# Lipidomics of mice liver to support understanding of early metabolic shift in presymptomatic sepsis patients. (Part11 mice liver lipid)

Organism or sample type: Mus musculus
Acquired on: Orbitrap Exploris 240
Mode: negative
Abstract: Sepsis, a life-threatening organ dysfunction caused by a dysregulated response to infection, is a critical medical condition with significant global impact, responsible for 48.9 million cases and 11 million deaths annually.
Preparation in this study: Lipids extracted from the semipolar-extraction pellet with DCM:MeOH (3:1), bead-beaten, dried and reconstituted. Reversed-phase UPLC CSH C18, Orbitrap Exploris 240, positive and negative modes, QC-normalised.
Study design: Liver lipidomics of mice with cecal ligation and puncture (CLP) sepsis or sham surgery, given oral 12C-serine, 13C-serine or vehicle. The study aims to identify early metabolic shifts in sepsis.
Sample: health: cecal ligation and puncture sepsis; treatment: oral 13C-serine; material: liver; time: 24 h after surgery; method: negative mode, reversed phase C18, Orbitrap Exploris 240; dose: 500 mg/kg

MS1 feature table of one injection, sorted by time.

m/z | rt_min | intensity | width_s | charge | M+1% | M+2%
1006.483 | 6.78 | 7.1e4 | 8 | - | - | -
212.644 | 6.79 | 1.3e5 | 8 | - | - | -
231.932 | 6.80 | 3.0e5 | 9 | - | - | -
984.539 | 6.80 | 2.5e5 | 10 | 1 | 63 | -
203.074 | 6.80 | 2.0e5 | 8 | - | - | -
201.071 | 6.80 | 1.9e5 | 9 | - | - | -
1037.493 | 6.80 | 1.6e5 | 9 | - | - | -
535.289 | 6.80 | 1.3e5 | 5 | - | - | -
807.498 | 6.80 | 1.1e5 | 8 | - | - | -
281.950 | 6.80 | 9.1e4 | 8 | - | - | -
894.157 | 6.82 | 3.3e5 | 9 | - | - | -
851.454 | 6.82 | 2.6e5 | 4 | - | - | -
896.154 | 6.82 | 1.9e5 | 8 | 1 | 51 | -
1003.516 | 6.82 | 1.5e5 | 14 | - | - | -
565.282 | 6.82 | 1.3e5 | 5 | 1 | 53 | -
868.466 | 6.82 | 1.1e5 | 8 | - | - | -
495.244 | 6.82 | 9.5e4 | 25 | - | - | -
1067.484 | 6.82 | 7.4e4 | 12 | - | - | -
730.509 | 6.82 | 7.2e4 | 11 | - | - | -
607.328 | 6.83 | 2.9e5 | 25 | 1 | 46 | -
1038.483 | 6.83 | 1.7e5 | 10 | - | - | -
803.105 | 6.84 | 1.8e5 | 10 | 1 | 62 | 52
997.502 | 6.84 | 1.1e5 | 14 | - | - | -
751.532 | 6.84 | 9.2e4 | 9 | - | - | -
417.207 | 6.84 | 6.9e4 | 12 | - | - | -
1052.521 | 6.84 | 6.9e4 | 6 | - | - | -
895.155 | 6.85 | 2.9e5 | 10 | - | - | -
1110.475 | 6.85 | 2.4e5 | 13 | 1 | 64 | -
1065.487 | 6.85 | 1.4e5 | 11 | 1 | 61 | -
1094.497 | 6.85 | 8.3e4 | 8 | - | - | -
507.294 | 6.85 | 7.1e4 | 16 | - | - | -
988.542 | 6.86 | 1.8e5 | 7 | - | - | -
1013.539 | 6.86 | 1.2e5 | 12 | - | - | -
1116.493 | 6.87 | 3.2e5 | 8 | 1 | 58 | 35
970.492 | 6.87 | 2.5e5 | 13 | 1 | 59 | 44
1002.507 | 6.87 | 1.9e5 | 15 | - | - | -
750.529 | 6.87 | 1.7e5 | 8 | - | - | -
1178.463 | 6.87 | 1.6e5 | 11 | 1 | 82 | 41
1054.523 | 6.87 | 1.6e5 | 16 | - | - | -
1039.485 | 6.87 | 1.2e5 | 14 | 1 | 68 | -
992.487 | 6.87 | 9.6e4 | 7 | 1 | 84 | -
1054.458 | 6.87 | 9.3e4 | 24 | 1 | 88 | 53
1033.531 | 6.87 | 9.1e4 | 12 | 1 | 67 | -
709.482 | 6.87 | 9.1e4 | 18 | - | - | -
1132.467 | 6.87 | 8.9e4 | 6 | 1 | 79 | 62
960.481 | 6.87 | 8.5e4 | 7 | - | - | -
771.517 | 6.87 | 7.9e4 | 5 | - | - | -
257.955 | 6.87 | 7.7e4 | 19 | - | - | -
1246.450 | 6.87 | 7.2e4 | 7 | 1 | 83 | -
1240.431 | 6.87 | 7.1e4 | 5 | - | - | -
1169.438 | 6.87 | 5.8e4 | 7 | - | - | -
976.505 | 6.88 | 1.4e5 | 7 | 1 | 60 | -
1106.467 | 6.88 | 1.2e5 | 5 | - | - | -
770.512 | 6.88 | 9.1e4 | 5 | - | - | -
211.949 | 6.88 | 8.5e4 | 17 | - | - | -
1070.496 | 6.88 | 8.5e4 | 9 | - | - | -
203.978 | 6.89 | 6.6e4 | 16 | - | - | -
229.874 | 6.90 | 1.5e5 | 21 | - | - | -
1184.482 | 6.90 | 8.5e4 | 15 | - | - | -
217.866 | 6.91 | 1.4e5 | 17 | - | - | -
271.921 | 6.91 | 8.0e4 | 8 | - | - | -
222.985 | 6.91 | 6.8e4 | 20 | - | - | -
324.942 | 6.94 | 6.3e4 | 19 | - | - | -
313.054 | 6.95 | 9.8e4 | 24 | - | - | -
225.002 | 6.95 | 6.8e4 | 14 | - | - | -
204.974 | 6.96 | 2.5e5 | 23 | - | - | -
308.908 | 6.96 | 9.3e4 | 20 | - | - | -
295.043 | 6.96 | 7.0e4 | 21 | - | - | -
362.934 | 6.96 | 6.1e4 | 20 | - | - | -
258.952 | 6.97 | 7.0e4 | 18 | - | - | -
1135.487 | 6.97 | 6.1e4 | 12 | - | - | -
348.984 | 6.99 | 7.5e4 | 16 | - | - | -
928.539 | 7.00 | 2.0e5 | 9 | 1 | 69 | -
271.007 | 7.00 | 1.9e5 | 23 | - | - | -
960.537 | 7.00 | 1.3e5 | 9 | 1 | 90 | 48
1080.536 | 7.00 | 1.1e5 | 9 | 1 | 73 | -
869.552 | 7.00 | 1.0e5 | 23 | - | - | -
1028.524 | 7.00 | 8.8e4 | 9 | 1 | 67 | -
543.224 | 7.00 | 8.5e4 | 18 | - | - | -
1010.553 | 7.00 | 8.2e4 | 7 | 1 | 54 | -
1090.494 | 7.00 | 6.9e4 | 9 | 1 | 96 | -
391.031 | 7.00 | 6.1e4 | 18 | - | - | -
1159.489 | 7.00 | 6.0e4 | 7 | - | - | -
1272.465 | 7.00 | 6.0e4 | 11 | 1 | 57 | -
252.997 | 7.01 | 2.9e5 | 24 | - | - | -
986.470 | 7.01 | 1.7e5 | 10 | 1 | 79 | 44
1136.492 | 7.01 | 1.6e5 | 5 | 1 | 58 | 31
788.521 | 7.01 | 1.5e5 | 6 | 1 | 38 | -
996.504 | 7.01 | 1.4e5 | 8 | - | - | -
990.555 | 7.01 | 1.1e5 | 9 | 1 | 71 | 45
1204.478 | 7.01 | 9.3e4 | 11 | 1 | 65 | -
347.020 | 7.01 | 8.8e4 | 22 | - | - | -
950.500 | 7.01 | 8.0e4 | 11 | - | - | -
212.946 | 7.01 | 7.2e4 | 16 | - | - | -
872.484 | 7.01 | 6.0e4 | 5 | 1 | 50 | -
1210.495 | 7.01 | 5.7e4 | 10 | - | - | -
1142.509 | 7.02 | 1.7e5 | 11 | 1 | 62 | 25
893.565 | 7.02 | 1.4e5 | 9 | 1 | 63 | 26
859.520 | 7.02 | 1.2e5 | 8 | 1 | 46 | -
248.960 | 7.02 | 9.6e4 | 22 | - | - | -
1018.496 | 7.02 | 7.5e4 | 11 | 1 | 71 | -
1038.549 | 7.02 | 6.5e4 | 8 | 1 | 56 | -
892.483 | 7.02 | 5.9e4 | 7 | 1 | 66 | 52
918.481 | 7.03 | 2.6e5 | 9 | 1 | 70 | 39
228.960 | 7.03 | 2.5e5 | 23 | - | - | -
763.511 | 7.03 | 1.7e5 | 7 | - | - | -
306.937 | 7.03 | 1.6e5 | 24 | - | - | -
932.497 | 7.03 | 7.1e4 | 10 | - | - | -
1012.489 | 7.03 | 5.8e4 | 8 | - | - | -
712.492 | 7.04 | 1.8e5 | 9 | 1 | 58 | -
924.498 | 7.04 | 1.5e5 | 10 | 1 | 62 | -
858.517 | 7.04 | 1.3e5 | 8 | - | - | -
1024.510 | 7.04 | 6.2e4 | 9 | - | - | -
951.510 | 7.04 | 6.1e4 | 8 | - | - | -
254.957 | 7.06 | 1.8e5 | 22 | - | - | -
750.506 | 7.06 | 1.2e5 | 8 | 1 | 38 | -
260.932 | 7.07 | 5.9e4 | 16 | - | - | -
378.918 | 7.10 | 1.2e5 | 11 | - | - | -
502.859 | 7.10 | 1.0e5 | 11 | - | - | -
576.863 | 7.11 | 7.0e4 | 9 | - | - | -
440.888 | 7.12 | 2.1e5 | 20 | - | - | -
570.846 | 7.12 | 1.2e5 | 12 | - | - | -
294.885 | 7.12 | 1.1e5 | 18 | - | - | -
638.834 | 7.12 | 6.8e4 | 9 | - | - | -
310.870 | 7.12 | 6.0e4 | 16 | - | - | -
205.840 | 7.13 | 1.8e5 | 10 | - | - | -
207.837 | 7.13 | 1.7e5 | 11 | - | - | -
508.876 | 7.13 | 1.2e5 | 10 | - | - | -
700.492 | 7.13 | 7.8e4 | 9 | - | - | -
321.904 | 7.13 | 6.5e4 | 19 | - | - | -
209.834 | 7.13 | 5.9e4 | 19 | - | - | -
899.087 | 7.14 | 9.9e4 | 5 | 1 | 62 | -
263.889 | 7.14 | 8.9e4 | 11 | - | - | -
226.966 | 7.14 | 6.8e4 | 21 | - | - | -
844.531 | 7.16 | 2.1e5 | 7 | 1 | 46 | 17
701.297 | 7.16 | 1.7e5 | 6 | 1 | 46 | 24
310.931 | 7.16 | 1.7e5 | 11 | - | - | -
372.901 | 7.16 | 1.6e5 | 20 | - | - | -
288.936 | 7.17 | 2.3e5 | 22 | - | - | -
906.502 | 7.17 | 1.1e5 | 7 | 1 | 53 | -
434.872 | 7.17 | 1.1e5 | 12 | - | - | -
248.900 | 7.17 | 1.1e5 | 12 | - | - | -
974.488 | 7.17 | 7.6e4 | 6 | 1 | 53 | -
912.520 | 7.17 | 7.3e4 | 8 | 1 | 43 | -
790.539 | 7.18 | 2.1e5 | 8 | 1 | 53 | -
223.840 | 7.18 | 6.5e4 | 17 | - | - | -
249.978 | 7.19 | 2.7e5 | 3 | - | - | -
906.118 | 7.19 | 2.7e5 | 2 | - | - | -
907.119 | 7.19 | 2.5e5 | 2 | - | - | -
239.949 | 7.19 | 2.4e5 | 3 | - | - | -
215.868 | 7.19 | 2.2e5 | 12 | - | - | -
502.138 | 7.19 | 2.1e5 | 21 | 1 | 24 | 61
257.819 | 7.19 | 1.9e5 | 11 | - | - | -
255.822 | 7.19 | 1.9e5 | 12 | - | - | -
261.892 | 7.19 | 1.6e5 | 19 | - | - | -
512.166 | 7.19 | 1.5e5 | 3 | - | - | -
897.090 | 7.19 | 1.4e5 | 5 | - | - | -
492.109 | 7.19 | 1.3e5 | 13 | - | - | -
229.920 | 7.19 | 1.3e5 | 13 | - | - | -
909.116 | 7.19 | 1.3e5 | 2 | - | - | -
494.106 | 7.19 | 1.2e5 | 18 | 1 | 32 | -
274.960 | 7.19 | 1.1e5 | 11 | - | - | -
241.946 | 7.19 | 9.2e4 | 2 | - | - | -
212.911 | 7.19 | 8.4e4 | 8 | - | - | -
313.968 | 7.19 | 8.3e4 | 7 | - | - | -
916.147 | 7.19 | 8.2e4 | 3 | - | - | -
231.917 | 7.19 | 8.1e4 | 11 | - | - | -
227.895 | 7.19 | 6.7e4 | 3 | - | - | -
231.871 | 7.19 | 6.4e4 | 19 | - | - | -
365.884 | 7.19 | 5.9e4 | 3 | - | - | -
246.965 | 7.19 | 5.8e4 | 18 | - | - | -
1151.480 | 7.20 | 1.3e5 | 5 | - | - | -
1167.448 | 7.20 | 1.0e5 | 4 | - | - | -
1089.509 | 7.20 | 7.9e4 | 5 | - | - | -
1011.494 | 7.20 | 7.7e4 | 3 | - | - | -
779.554 | 7.20 | 7.5e4 | 8 | - | - | -
1235.435 | 7.20 | 7.4e4 | 3 | - | - | -
467.190 | 7.20 | 7.2e4 | 3 | - | - | -
1021.523 | 7.21 | 3.1e5 | 5 | 1 | 55 | -
983.517 | 7.21 | 2.3e5 | 5 | 1 | 47 | -
943.507 | 7.21 | 2.1e5 | 4 | - | - | -
1005.495 | 7.21 | 1.3e5 | 5 | - | - | -
622.466 | 7.21 | 1.1e5 | 5 | - | - | -
1030.462 | 7.21 | 9.8e4 | 4 | - | - | -
945.509 | 7.21 | 7.0e4 | 2 | - | - | -
1001.519 | 7.22 | 2.9e5 | 7 | 1 | 65 | -
969.510 | 7.22 | 1.9e5 | 5 | 1 | 72 | -
554.479 | 7.22 | 1.8e5 | 6 | - | - | -
586.330 | 7.22 | 1.5e5 | 4 | - | - | -
1028.440 | 7.22 | 1.3e5 | 4 | 1 | 59 | -
999.529 | 7.22 | 1.1e5 | 3 | - | - | -
1099.461 | 7.22 | 9.5e4 | 3 | - | - | -
1092.493 | 7.22 | 9.4e4 | 3 | - | - | -
544.450 | 7.22 | 9.2e4 | 5 | - | - | -
950.429 | 7.22 | 7.6e4 | 3 | - | - | -
1037.496 | 7.22 | 6.5e4 | 3 | - | - | -
571.469 | 7.22 | 6.1e4 | 3 | - | - | -
585.328 | 7.23 | 2.4e5 | 6 | - | - | -
1086.477 | 7.23 | 1.3e5 | 4 | - | - | -
966.470 | 7.23 | 1.0e5 | 3 | - | - | -
1014.483 | 7.23 | 7.0e4 | 4 | - | - | -
231.932 | 7.24 | 2.6e5 | 22 | - | - | -
201.071 | 7.24 | 2.0e5 | 11 | - | - | -
900.492 | 7.24 | 1.3e5 | 18 | - | - | -
344.135 | 7.24 | 7.3e4 | 5 | - | - | -
1008.533 | 7.24 | 6.9e4 | 4 | - | - | -
911.528 | 7.25 | 1.0e5 | 5 | - | - | -
449.312 | 7.25 | 9.2e4 | 6 | - | - | -
1023.429 | 7.25 | 8.8e4 | 4 | - | - | -
964.473 | 7.25 | 6.3e4 | 5 | - | - | -
421.226 | 7.26 | 2.4e5 | 11 | - | - | -
277.184 | 7.26 | 1.4e5 | 12 | - | - | -
903.595 | 7.26 | 1.3e5 | 12 | - | - | -
964.541 | 7.26 | 7.0e4 | 7 | - | - | -
343.994 | 7.28 | 1.6e5 | 18 | - | - | -
897.556 | 7.28 | 1.3e5 | 12 | - | - | -
894.472 | 7.29 | 3.2e5 | 12 | - | - | -
862.432 | 7.29 | 1.6e5 | 7 | 1 | 76 | -
206.643 | 7.29 | 8.0e4 | 10 | - | - | -
203.074 | 7.30 | 2.4e5 | 10 | - | - | -
902.591 | 7.31 | 2.4e5 | 9 | - | - | -
825.503 | 7.31 | 1.4e5 | 10 | - | - | -
818.531 | 7.32 | 3.0e5 | 13 | 1 | 60 | -
876.490 | 7.32 | 2.6e5 | 12 | - | - | -
846.469 | 7.32 | 2.5e5 | 13 | - | - | -
908.437 | 7.32 | 1.2e5 | 11 | 1 | 78 | 87
910.523 | 7.33 | 2.1e5 | 17 | - | - | -
843.550 | 7.33 | 2.1e5 | 20 | - | - | -
492.362 | 7.33 | 1.7e5 | 14 | - | - | -
227.493 | 7.33 | 1.3e5 | 9 | - | - | -
878.523 | 7.34 | 2.6e5 | 15 | 1 | 61 | -
940.540 | 7.34 | 2.0e5 | 13 | - | - | -
912.570 | 7.34 | 1.2e5 | 5 | - | - | -
960.537 | 7.34 | 1.2e5 | 4 | - | - | -
899.485 | 7.35 | 2.6e5 | 14 | - | - | -
847.477 | 7.35 | 2.4e5 | 13 | - | - | -
877.492 | 7.35 | 1.6e5 | 13 | - | - | -
907.432 | 7.35 | 1.6e5 | 11 | - | - | -
949.440 | 7.35 | 1.2e5 | 10 | - | - | -
978.509 | 7.35 | 8.4e4 | 10 | - | - | -
896.487 | 7.36 | 2.7e5 | 6 | 1 | 63 | -
946.490 | 7.36 | 1.2e5 | 7 | - | - | -
895.473 | 7.36 | 1.0e5 | 12 | - | - | -
344.135 | 7.36 | 8.0e4 | 5 | - | - | -
820.466 | 7.37 | 2.7e5 | 7 | 1 | 61 | 46
449.312 | 7.37 | 1.0e5 | 5 | - | - | -
911.522 | 7.37 | 9.7e4 | 5 | - | - | -
976.426 | 7.37 | 9.2e4 | 6 | - | - | -
944.477 | 7.37 | 9.0e4 | 8 | - | - | -
291.200 | 7.37 | 8.6e4 | 14 | - | - | -
1087.480 | 7.37 | 8.3e4 | 5 | - | - | -
1022.423 | 7.38 | 2.2e5 | 14 | - | - | -
911.568 | 7.38 | 1.7e5 | 7 | - | - | -
941.543 | 7.38 | 1.4e5 | 12 | - | - | -
914.458 | 7.38 | 9.0e4 | 12 | - | - | -
974.465 | 7.38 | 8.3e4 | 3 | - | - | -
1028.440 | 7.39 | 1.7e5 | 7 | 1 | 66 | -
746.513 | 7.39 | 1.5e5 | 7 | - | - | -
882.453 | 7.39 | 1.5e5 | 5 | 1 | 56 | -
884.518 | 7.39 | 1.4e5 | 16 | - | - | -
966.469 | 7.39 | 1.3e5 | 5 | 1 | 77 | -
1090.408 | 7.39 | 1.2e5 | 5 | - | - | -
1154.464 | 7.39 | 8.2e4 | 5 | - | - | -
1008.529 | 7.39 | 7.8e4 | 4 | - | - | -
964.472 | 7.39 | 7.6e4 | 6 | - | - | -
1086.476 | 7.41 | 1.6e5 | 9 | - | - | -
1030.523 | 7.41 | 9.8e4 | 5 | 1 | 74 | -
950.427 | 7.41 | 8.5e4 | 5 | 1 | 84 | -
888.452 | 7.41 | 7.4e4 | 7 | - | - | -
952.505 | 7.41 | 7.0e4 | 5 | - | - | -
1031.461 | 7.41 | 6.0e4 | 4 | - | - | -
228.960 | 7.42 | 2.1e5 | 8 | - | - | -
726.507 | 7.42 | 1.5e5 | 9 | 1 | 50 | -
1092.492 | 7.42 | 1.5e5 | 7 | 1 | 58 | -
1041.493 | 7.42 | 7.8e4 | 5 | - | - | -
608.331 | 7.42 | 7.8e4 | 7 | - | - | -
308.908 | 7.42 | 6.8e4 | 6 | - | - | -
271.007 | 7.43 | 1.6e5 | 8 | - | - | -
306.937 | 7.43 | 1.4e5 | 7 | - | - | -
512.166 | 7.43 | 1.3e5 | 7 | - | - | -
254.957 | 7.43 | 1.3e5 | 7 | - | - | -
205.840 | 7.43 | 1.1e5 | 5 | - | - | -
208.977 | 7.43 | 1.0e5 | 10 | - | - | -
467.190 | 7.43 | 8.0e4 | 7 | - | - | -
1014.480 | 7.43 | 8.0e4 | 7 | - | - | -
257.955 | 7.43 | 6.9e4 | 8 | - | - | -
248.900 | 7.43 | 6.9e4 | 5 | - | - | -
378.918 | 7.43 | 6.2e4 | 3 | - | - | -
219.845 | 7.44 | 3.0e5 | 6 | - | - | -
204.974 | 7.44 | 1.5e5 | 7 | - | - | -
215.869 | 7.44 | 1.4e5 | 5 | - | - | -
504.135 | 7.44 | 1.1e5 | 5 | - | - | -
207.837 | 7.44 | 9.9e4 | 8 | - | - | -
261.892 | 7.44 | 9.2e4 | 5 | - | - | -
257.819 | 7.44 | 6.4e4 | 3 | - | - | -
434.872 | 7.44 | 6.4e4 | 5 | - | - | -
274.960 | 7.44 | 6.3e4 | 5 | - | - | -
313.054 | 7.44 | 6.2e4 | 5 | - | - | -
522.195 | 7.44 | 5.7e4 | 6 | - | - | -
341.049 | 7.45 | 3.2e5 | 7 | 1 | 16 | -
242.943 | 7.45 | 2.1e5 | 7 | - | - | -
221.842 | 7.45 | 2.0e5 | 6 | - | - | -
502.138 | 7.45 | 1.5e5 | 7 | - | - | -
440.888 | 7.45 | 1.1e5 | 5 | - | - | -
465.247 | 7.45 | 9.9e4 | 10 | - | - | -
271.921 | 7.45 | 8.6e4 | 8 | - | - | -
372.901 | 7.45 | 8.1e4 | 7 | - | - | -
1040.486 | 7.45 | 7.9e4 | 8 | - | - | -
211.949 | 7.45 | 7.8e4 | 7 | - | - | -
543.224 | 7.45 | 7.0e4 | 7 | - | - | -
347.020 | 7.45 | 6.3e4 | 7 | - | - | -
912.530 | 7.45 | 5.9e4 | 7 | - | - | -
252.997 | 7.46 | 2.2e5 | 8 | - | - | -
988.545 | 7.46 | 2.0e5 | 11 | 1 | 63 | -
288.936 | 7.46 | 1.5e5 | 7 | - | - | -
229.874 | 7.46 | 1.3e5 | 8 | - | - | -
896.183 | 7.46 | 1.1e5 | 5 | 1 | 78 | 74
1054.456 | 7.46 | 1.0e5 | 7 | 1 | 63 | 63
1118.507 | 7.46 | 9.5e4 | 5 | 1 | 67 | -
310.931 | 7.46 | 9.1e4 | 5 | - | - | -
348.984 | 7.46 | 7.7e4 | 3 | - | - | -
565.281 | 7.46 | 7.3e4 | 9 | - | - | -
1112.491 | 7.46 | 7.2e4 | 5 | 1 | 84 | -
318.023 | 7.46 | 7.1e4 | 5 | - | - | -
495.244 | 7.46 | 7.0e4 | 8 | - | - | -
212.947 | 7.46 | 6.5e4 | 6 | - | - | -
258.952 | 7.46 | 6.2e4 | 4 | - | - | -
502.859 | 7.46 | 6.0e4 | 5 | - | - | -
260.932 | 7.46 | 5.9e4 | 7 | - | - | -
1057.545 | 7.46 | 5.8e4 | 3 | - | - | -
749.581 | 7.47 | 2.4e5 | 7 | 1 | 77 | -
1050.520 | 7.47 | 2.3e5 | 5 | 1 | 59 | 30
948.182 | 7.47 | 1.7e5 | 7 | 1 | 95 | 41
947.182 | 7.47 | 1.7e5 | 8 | - | - | -
886.492 | 7.47 | 1.3e5 | 3 | 1 | 71 | -
972.503 | 7.47 | 9.5e4 | 7 | - | - | -
966.554 | 7.47 | 8.7e4 | 8 | - | - | -
903.149 | 7.47 | 8.7e4 | 4 | 1 | 87 | 64
248.960 | 7.47 | 8.5e4 | 10 | - | - | -
535.289 | 7.47 | 6.1e4 | 5 | - | - | -
492.109 | 7.47 | 6.1e4 | 7 | - | - | -
318.937 | 7.47 | 5.7e4 | 7 | - | - | -
869.165 | 7.48 | 3.4e5 | 5 | 1 | 75 | 96
986.469 | 7.48 | 2.6e5 | 6 | 1 | 68 | -
844.550 | 7.48 | 1.4e5 | 19 | 1 | 48 | -
904.540 | 7.48 | 1.4e5 | 8 | 1 | 50 | -
926.502 | 7.48 | 1.2e5 | 6 | - | - | -
834.521 | 7.48 | 1.1e5 | 4 | 1 | 60 | -
872.486 | 7.48 | 9.1e4 | 5 | - | - | -
848.481 | 7.48 | 8.8e4 | 18 | - | - | -
869.566 | 7.48 | 8.7e4 | 7 | - | - | -
222.028 | 7.48 | 8.6e4 | 8 | - | - | -
864.574 | 7.49 | 3.1e5 | 6 | 1 | 51 | 21
842.546 | 7.49 | 2.3e5 | 8 | - | - | -
597.484 | 7.49 | 1.6e5 | 3 | 1 | 41 | -
873.495 | 7.49 | 1.2e5 | 5 | - | - | -
1048.441 | 7.49 | 1.0e5 | 6 | 1 | 41 | 49
902.503 | 7.49 | 1.0e5 | 9 | - | - | -
911.534 | 7.49 | 8.3e4 | 4 | - | - | -
734.535 | 7.49 | 7.6e4 | 3 | - | - | -
570.465 | 7.50 | 2.6e5 | 5 | 1 | 54 | 29
815.504 | 7.50 | 1.0e5 | 5 | - | - | -
903.507 | 7.50 | 1.0e5 | 6 | - | - | -
992.478 | 7.50 | 9.3e4 | 12 | - | - | -
940.472 | 7.50 | 8.0e4 | 4 | - | - | -
1004.522 | 7.50 | 6.6e4 | 7 | - | - | -
235.926 | 7.51 | 2.9e5 | 6 | - | - | -
225.897 | 7.51 | 2.4e5 | 5 | - | - | -
239.949 | 7.51 | 2.3e5 | 5 | - | - | -
951.498 | 7.51 | 1.6e5 | 14 | - | - | -
239.903 | 7.51 | 1.3e5 | 4 | - | - | -
1130.463 | 7.51 | 1.1e5 | 5 | - | - | -
928.504 | 7.51 | 7.6e4 | 4 | - | - | -
1069.497 | 7.51 | 7.5e4 | 3 | - | - | -
744.184 | 7.51 | 6.6e4 | 4 | - | - | -
1002.512 | 7.53 | 1.4e5 | 5 | - | - | -
815.178 | 7.54 | 1.6e5 | 7 | 1 | 64 | -
935.527 | 7.54 | 1.5e5 | 16 | - | - | -
1006.523 | 7.54 | 1.1e5 | 5 | - | - | -
790.577 | 7.54 | 8.2e4 | 6 | - | - | -
1063.479 | 7.54 | 8.0e4 | 6 | - | - | -
950.495 | 7.55 | 2.3e5 | 8 | - | - | -
952.492 | 7.55 | 1.2e5 | 16 | - | - | -
1007.536 | 7.56 | 1.8e5 | 14 | 1 | 90 | -
994.492 | 7.56 | 1.0e5 | 8 | - | - | -
989.493 | 7.57 | 2.6e5 | 8 | - | - | -
201.071 | 7.57 | 2.3e5 | 10 | - | - | -
203.074 | 7.57 | 1.9e5 | 13 | - | - | -
746.568 | 7.57 | 1.0e5 | 8 | - | - | -
200.894 | 7.58 | 1.1e5 | 10 | - | - | -
834.567 | 7.58 | 1.0e5 | 5 | - | - | -
200.637 | 7.59 | 1.1e5 | 10 | - | - | -
742.538 | 7.60 | 3.4e5 | 7 | 1 | 63 | -
593.121 | 7.60 | 1.5e5 | 10 | - | - | -
795.533 | 7.61 | 2.8e5 | 14 | - | - | -
200.643 | 7.61 | 2.2e5 | 9 | - | - | -
948.492 | 7.61 | 1.5e5 | 14 | - | - | -
993.486 | 7.62 | 1.5e5 | 13 | - | - | -
227.493 | 7.62 | 1.0e5 | 12 | - | - | -
200.889 | 7.62 | 9.0e4 | 8 | - | - | -
